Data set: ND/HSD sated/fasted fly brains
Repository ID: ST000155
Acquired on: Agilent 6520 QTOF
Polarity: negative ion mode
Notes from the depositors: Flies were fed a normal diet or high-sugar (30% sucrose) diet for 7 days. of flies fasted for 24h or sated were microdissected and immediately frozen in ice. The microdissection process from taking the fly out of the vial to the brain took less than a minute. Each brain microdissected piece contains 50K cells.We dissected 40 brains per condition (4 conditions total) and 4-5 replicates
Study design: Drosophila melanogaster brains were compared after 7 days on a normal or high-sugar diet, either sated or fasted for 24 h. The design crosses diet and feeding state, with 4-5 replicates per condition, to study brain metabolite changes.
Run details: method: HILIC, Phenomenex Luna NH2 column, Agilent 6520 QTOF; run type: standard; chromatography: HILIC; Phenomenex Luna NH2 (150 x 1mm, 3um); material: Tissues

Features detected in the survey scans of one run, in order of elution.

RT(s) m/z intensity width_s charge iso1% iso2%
67 337.895 5.1e2 8 - - -
68 325.018 1.1e3 56 - - -
68 294.892 5.4e2 9 - - -
70 261.059 8.9e2 9 - - -
70 209.071 7.3e2 8 - - -
71 214.914 7.6e2 31 - - -
72 396.863 7.7e2 82 - - -
73 435.083 5.6e2 9 - - -
73 327.015 5.5e2 14 - - -
75 214.910 6.7e2 8 - - -
76 263.044 7.4e2 18 - - -
76 212.075 6.1e2 47 - - -
77 258.923 9.4e2 20 - - -
79 1003.919 5.3e2 30 - - -
81 253.022 7.5e2 27 - - -
81 114.926 7.3e2 31 - - -
81 233.042 6.6e2 7 - - -
82 156.948 1.1e3 13 - - -
83 968.994 5.6e2 6 - - -
83 294.893 5.5e2 8 - - -
84 435.078 8.0e2 6 - - -
84 209.066 7.1e2 22 - - -
84 312.902 7.0e2 63 - - -
85 234.922 1.3e3 8 - - -
85 261.059 7.4e2 9 - - -
85 129.092 6.5e2 20 - - -
85 794.006 6.3e2 66 - - -
86 194.936 6.4e2 15 - - -
87 209.934 6.9e2 26 - - -
89 285.046 1.2e3 28 - - -
89 958.972 1.0e3 40 - - -
89 227.201 8.0e2 72 - - -
89 275.109 5.5e2 25 - - -
90 234.920 1.3e3 15 - - -
90 274.880 5.9e2 35 - - -
91 258.920 8.8e2 27 - - -
91 196.904 8.1e2 15 - - -
91 417.073 6.0e2 18 - - -
91 312.900 5.6e2 9 - - -
91 271.085 5.3e2 6 - - -
91 212.912 5.1e2 15 - - -
92 193.052 1.2e3 11 - - -
92 284.269 5.8e2 9 - - -
92 339.035 5.3e2 42 - - -
93 272.880 5.4e2 21 - - -
94 177.042 1.2e3 31 - - -
94 261.055 8.8e2 18 - - -
95 364.892 1.0e3 10 - - -
95 235.181 8.3e2 5 - - -
95 325.019 5.7e2 4 - - -
95 915.606 5.7e2 10 1 71 -
97 263.046 6.8e2 6 - - -
97 139.006 5.5e2 11 - - -
98 915.591 7.7e2 10 - - -
98 881.022 5.7e2 59 - - -
99 281.248 5.2e2 17 - - -
100 563.551 8.0e2 13 1 50 -
100 535.514 7.1e2 4 - - -
100 695.310 6.1e2 47 - - -
100 286.102 5.5e2 13 - - -
100 998.016 5.2e2 25 - - -
101 334.313 7.1e2 8 - - -
101 655.429 5.9e2 7 - - -
101 651.605 5.8e2 8 - - -
101 199.170 5.4e2 11 - - -
102 308.296 1.4e3 9 - - -
102 398.331 1.2e3 6 - - -
102 595.540 8.2e2 11 - - -
103 350.307 1.3e3 8 - - -
103 205.160 9.2e2 16 - - -
103 235.180 8.5e2 7 - - -
103 372.302 7.5e2 11 - - -
103 969.006 7.4e2 23 - - -
103 709.943 6.3e2 6 - - -
103 881.022 5.8e2 52 - - -
103 605.995 5.7e2 23 - - -
104 368.322 1.2e3 11 - - -
104 412.341 8.9e2 9 - - -
105 243.181 1.0e3 6 - - -
105 120.037 9.3e2 26 - - -
105 1031.981 8.6e2 56 - - -
105 352.322 8.6e2 9 - - -
105 256.234 7.1e2 19 - - -
105 706.992 7.1e2 11 - - -
106 219.176 8.8e2 7 - - -
109 194.907 1.2e3 5 - - -
109 339.035 9.5e2 15 - - -
109 327.015 9.5e2 13 - - -
109 271.085 5.3e2 11 - - -
110 114.926 6.6e2 10 - - -
110 268.900 6.4e2 28 - - -
111 165.020 1.1e3 11 - - -
111 274.053 7.5e2 4 - - -
111 209.068 6.8e2 26 - - -
111 423.098 5.7e2 9 - - -
112 214.911 7.0e2 9 - - -
112 370.867 6.5e2 7 - - -
112 312.986 6.0e2 9 - - -
112 951.568 5.2e2 8 1 71 -
112 274.877 5.1e2 6 - - -
113 121.029 1.1e3 33 - - -
113 253.023 1.0e3 13 - - -
113 174.059 6.1e2 12 - - -
113 346.878 5.3e2 8 - - -
114 196.906 6.9e2 17 - - -
114 199.169 5.7e2 9 - - -
114 402.997 5.4e2 13 - - -
115 364.888 1.4e3 19 - - -
115 270.887 9.0e2 13 - - -
115 629.559 6.7e2 26 - - -
116 194.906 1.2e3 13 - - -
116 294.893 6.3e2 9 - - -
117 366.885 7.3e2 21 - - -
118 404.312 1.2e3 11 - - -
118 287.912 8.9e2 18 - - -
118 233.044 7.3e2 34 - - -
118 370.872 6.3e2 10 - - -
121 405.309 5.5e2 14 - - -
122 915.599 5.1e2 20 - - -
123 627.559 1.3e3 17 1 47 -
123 571.496 1.2e3 28 1 39 51
123 403.317 1.2e3 22 - - -
123 601.526 1.1e3 29 - - -
123 223.134 6.1e2 9 - - -
124 621.321 8.3e2 26 - - -
124 138.938 5.6e2 24 - - -
125 234.922 9.2e2 17 - - -
125 951.575 8.3e2 19 - - -
125 227.201 5.6e2 13 - - -
126 428.350 1.3e3 16 - - -
126 141.015 7.9e2 33 - - -
126 243.178 6.2e2 8 - - -
126 196.902 6.2e2 13 - - -
127 246.939 9.1e2 14 - - -
127 116.962 8.5e2 25 - - -
127 243.180 8.2e2 18 - - -
127 405.302 6.6e2 6 - - -
128 585.342 1.2e3 19 - - -
128 219.176 6.8e2 21 - - -
128 375.135 6.6e2 12 - - -
129 372.303 9.6e2 21 - - -
129 591.584 6.3e2 32 - - -
129 564.553 5.9e2 18 - - -
129 421.154 5.9e2 20 - - -
130 350.306 1.1e3 34 - - -
130 627.553 9.5e2 5 - - -
130 310.898 8.1e2 7 - - -
130 352.317 5.4e2 5 - - -
131 600.530 1.0e3 30 - - -
131 357.337 8.5e2 24 - - -
131 535.519 7.3e2 16 - - -
131 261.060 6.3e2 14 - - -
131 586.346 6.2e2 13 - - -
131 362.289 5.7e2 31 - - -
132 334.311 1.1e3 20 - - -
132 114.925 6.9e2 58 - - -
133 411.107 8.5e2 16 - - -
133 287.055 7.5e2 21 - - -
133 285.042 6.0e2 6 - - -
134 121.033 7.4e2 12 - - -
134 285.097 6.8e2 14 - - -
134 243.178 6.2e2 10 - - -
134 310.309 5.1e2 13 - - -
135 143.107 1.4e3 98 - - -
135 563.552 1.3e3 23 - - -
135 156.947 9.5e2 26 - - -
136 223.135 9.7e2 7 - - -
136 246.934 5.1e2 11 - - -
137 255.090 1.2e3 15 - - -
137 364.356 7.4e2 22 - - -
137 129.089 5.9e2 17 - - -
141 227.200 8.0e2 40 - - -
142 199.169 8.5e2 40 - - -
142 356.847 5.6e2 23 - - -
143 388.814 8.2e2 23 - - -
143 112.986 6.0e2 10 - - -
144 249.027 1.0e3 5 - - -
145 794.006 6.7e2 27 - - -
145 386.818 6.2e2 30 - - -
145 896.015 6.1e2 17 - - -
146 261.060 1.3e3 6 - - -
146 192.903 1.1e3 46 - - -
146 368.321 1.0e3 9 - - -
146 233.044 8.2e2 15 - - -
146 256.236 8.1e2 48 - - -
146 581.955 7.2e2 6 - - -
146 693.980 5.7e2 8 - - -
146 421.162 5.4e2 21 - - -
147 247.045 1.4e3 29 - - -
147 137.937 1.1e3 12 - - -
147 188.971 8.7e2 10 - - -
147 214.913 8.4e2 14 - - -
147 430.830 8.2e2 11 - - -
147 390.817 7.3e2 10 - - -
147 490.797 7.1e2 12 - - -
147 350.852 6.2e2 6 - - -
147 330.995 6.0e2 11 - - -
147 314.878 5.5e2 5 - - -
147 263.041 5.3e2 9 - - -
148 234.922 1.1e3 12 - - -
